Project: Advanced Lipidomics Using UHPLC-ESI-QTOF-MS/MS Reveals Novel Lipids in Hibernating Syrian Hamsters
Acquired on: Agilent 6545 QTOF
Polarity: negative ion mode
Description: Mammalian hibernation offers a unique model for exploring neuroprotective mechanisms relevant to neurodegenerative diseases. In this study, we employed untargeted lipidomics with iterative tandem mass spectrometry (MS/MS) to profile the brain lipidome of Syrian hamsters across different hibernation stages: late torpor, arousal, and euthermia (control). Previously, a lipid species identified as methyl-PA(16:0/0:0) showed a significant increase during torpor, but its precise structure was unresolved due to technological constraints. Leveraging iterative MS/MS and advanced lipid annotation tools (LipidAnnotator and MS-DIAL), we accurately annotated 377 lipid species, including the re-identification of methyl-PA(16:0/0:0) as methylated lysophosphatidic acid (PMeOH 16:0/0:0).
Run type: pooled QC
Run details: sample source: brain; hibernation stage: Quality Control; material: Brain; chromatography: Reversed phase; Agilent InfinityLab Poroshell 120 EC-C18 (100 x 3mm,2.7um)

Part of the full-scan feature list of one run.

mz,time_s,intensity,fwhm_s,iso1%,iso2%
577.273,199,1.5e3,4,27,-
439.260,199,1.0e3,4,-,-
416.242,199,8.8e2,3,-,-
557.431,199,8.3e2,3,-,-
659.275,199,8.2e2,4,-,-
606.546,200,5.6e3,3,41,14
739.553,200,7.6e2,2,-,-
656.561,200,1.7e3,3,47,-
324.290,202,4.4e3,5,28,-
562.311,202,1.8e3,3,30,-
360.266,202,9.0e2,5,-,-
644.314,202,1.1e3,3,28,-
169.984,202,8.1e2,18,-,-
102.974,203,7.7e2,4,-,-
611.525,204,3.4e3,3,46,-
375.272,204,2.7e3,3,29,30
613.539,204,2.8e3,3,41,-
585.509,204,2.8e3,3,43,-
441.279,204,1.9e3,4,27,-
397.274,204,1.4e3,4,-,-
145.050,204,9.1e2,3,-,-
228.938,205,1.5e3,34,-,-
439.306,205,1.3e3,4,-,-
395.278,205,1.1e3,3,-,-
599.525,205,1.0e3,3,51,-
434.327,205,5.9e3,3,33,-
423.270,205,1.4e3,5,44,-
172.998,206,8.9e2,8,-,-
463.305,206,2.4e3,3,29,-
152.992,207,4.5e3,8,-,-
316.264,207,4.2e3,5,31,-
664.380,207,4.2e3,4,32,9
530.324,207,1.1e3,4,44,-
828.385,207,1.0e3,4,54,-
519.275,207,1.0e3,4,-,-
319.263,208,2.8e3,4,34,-
746.383,208,2.2e3,4,33,-
608.371,208,7.8e2,3,-,-
588.327,208,1.2e3,3,37,-
471.334,209,2.2e3,15,32,-
1006.009,209,1.1e3,7,-,-
450.297,210,8.1e2,4,-,-
471.276,211,1.2e3,9,-,-
409.242,212,3.5e3,5,28,35
293.176,212,2.5e3,5,29,-
429.195,212,8.1e2,5,-,-
637.540,212,7.6e2,3,36,-
599.525,212,5.8e3,3,40,9
305.215,212,5.4e3,4,20,-
413.234,212,5.3e3,4,20,13
395.278,212,5.2e3,4,-,-
667.532,212,2.6e3,4,53,-
374.275,212,2.6e3,4,-,-
396.279,212,2.5e3,4,-,-
319.231,212,2.3e3,5,22,-
441.278,212,2.2e3,5,-,-
707.545,212,2.0e3,4,40,-
961.625,212,1.7e3,3,46,15
394.282,212,1.6e3,4,-,-
449.257,212,1.6e3,4,37,-
588.307,212,1.6e3,5,29,-
355.268,212,1.6e3,4,-,-
670.310,212,1.4e3,4,-,-
440.284,212,1.3e3,5,-,-
748.299,212,1.3e3,4,42,-
890.324,212,1.1e3,4,39,-
584.294,212,1.0e3,3,-,-
309.173,212,9.7e2,5,-,-
351.251,212,9.6e2,4,-,-
626.267,212,8.2e2,4,-,-
600.266,212,7.8e2,4,-,-
291.199,213,5.9e3,5,24,-
726.318,213,4.9e3,4,40,10
391.232,213,4.5e3,4,23,-
422.274,213,3.7e3,4,-,-
808.321,213,2.6e3,4,44,-
666.297,213,2.3e3,3,30,-
1024.041,213,2.0e3,11,29,-
983.606,213,1.9e3,3,41,-
297.152,213,1.8e3,8,27,-
265.147,213,1.6e3,5,-,-
502.291,213,1.3e3,4,47,-
659.545,213,1.2e3,3,41,-
312.171,213,1.2e3,5,-,-
507.353,213,1.1e3,7,-,-
531.268,213,9.5e2,6,-,-
611.525,213,8.7e2,5,48,-
1065.611,213,8.4e2,3,65,-
687.539,213,8.2e2,3,50,-
127.054,213,8.1e2,4,-,-
688.269,213,8.1e2,3,-,-
932.312,213,7.8e2,4,46,-
466.309,213,1.9e3,27,-,-
469.300,213,9.8e2,7,-,-
421.277,213,9.5e2,5,-,-
578.285,213,9.5e2,4,-,-
830.300,213,8.3e2,4,-,-
530.272,213,8.2e2,6,-,-
538.268,213,8.0e2,3,-,-
329.269,213,7.5e2,4,-,-
